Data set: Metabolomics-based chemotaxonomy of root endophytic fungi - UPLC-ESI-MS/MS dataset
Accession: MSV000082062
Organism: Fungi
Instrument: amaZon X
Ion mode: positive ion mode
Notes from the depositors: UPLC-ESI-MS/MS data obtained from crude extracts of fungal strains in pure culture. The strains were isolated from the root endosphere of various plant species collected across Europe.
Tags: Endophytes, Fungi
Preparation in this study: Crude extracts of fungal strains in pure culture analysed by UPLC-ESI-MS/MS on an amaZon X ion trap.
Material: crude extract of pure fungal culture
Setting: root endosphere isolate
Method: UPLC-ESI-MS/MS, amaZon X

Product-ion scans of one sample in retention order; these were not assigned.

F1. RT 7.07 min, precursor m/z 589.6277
m/z 181.1092/11,209.0871/27,210.1069/11,268.0734/16,294.1486/13,322.1569/92,323.1234/11,381.2636/26,393.1780/100,394.1663/13,476.1971/13,571.2365/6,573.1711/6.

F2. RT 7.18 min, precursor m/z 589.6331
m/z 181.1663/8,209.0969/16,294.1295/10,322.1718/83,323.1585/13,329.0772/10,381.2152/14,393.1977/100,437.0913/92,438.1054/28,439.0701/11,506.2456/72,532.0410/19,570.2275/9.

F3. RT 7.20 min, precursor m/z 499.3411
m/z 211.0326/7,285.1503/7,399.1683/38,400.1488/6,411.1496/11,431.1777/9,437.1782/19,449.2360/13,463.2383/65,464.2289/21,467.2139/37,468.2597/12,481.1732/100,482.2027/31.

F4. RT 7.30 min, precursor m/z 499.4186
m/z 285.0845/35,286.1123/10,399.1289/21,419.1318/11,437.1738/90,438.1753/32,451.2062/12,455.1754/32,463.2357/28,465.1980/29,467.2138/36,481.1660/100,482.1807/24,483.1904/70.

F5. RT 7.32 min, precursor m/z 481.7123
m/z 165.0307/14,191.0601/17,231.0171/8,243.0841/8,373.1889/12,391.1433/26,392.1317/12,409.1530/13,435.1532/100,436.1479/33,437.1408/16,447.1982/11,463.1096/25,465.1534/50.

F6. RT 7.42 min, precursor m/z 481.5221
m/z 165.0648/24,177.0516/11,283.1159/14,325.0985/55,395.1593/24,419.2007/37,421.1302/41,422.1534/12,435.1339/20,437.1360/26,445.1093/14,463.1288/100,464.1304/26,465.1693/10.

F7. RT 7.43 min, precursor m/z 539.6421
m/z 218.9749/14,313.1261/37,429.2373/13,433.2037/14,465.1992/14,471.2292/41,475.1841/15,489.1576/69,490.1711/16,495.3734/16,507.1694/100,508.1115/27,521.2090/13,523.1831/52.

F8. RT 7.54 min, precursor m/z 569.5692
m/z 353.1638/12,509.2763/100,510.2721/28,511.2648/8.

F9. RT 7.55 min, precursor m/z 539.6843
m/z 218.9466/16,315.1899/14,399.2210/9,449.2138/18,450.1859/10,473.1598/8,489.1855/11,491.1826/9,507.1977/17,509.1788/11,521.2241/16,522.1454/9,523.2305/100,524.1893/18.

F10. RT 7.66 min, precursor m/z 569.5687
m/z 353.1342/15,509.2761/100,510.2685/36,511.2005/6,551.0961/11,552.0740/7.

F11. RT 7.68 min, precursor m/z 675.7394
m/z 528.3638/5,585.3120/21,586.3519/8,603.2999/5,613.2816/15,614.2957/4,629.3630/13,631.3151/100,632.3092/38,633.2903/6,639.3184/10,647.3750/13,657.3293/64,658.3352/21.

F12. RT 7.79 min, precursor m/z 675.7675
m/z 585.2925/23,586.3535/7,603.2734/8,613.2931/14,614.2874/8,629.3543/17,631.3192/100,632.3159/41,639.3569/13,647.2771/8,648.3095/6,657.3223/73,658.3209/26,659.3546/9.
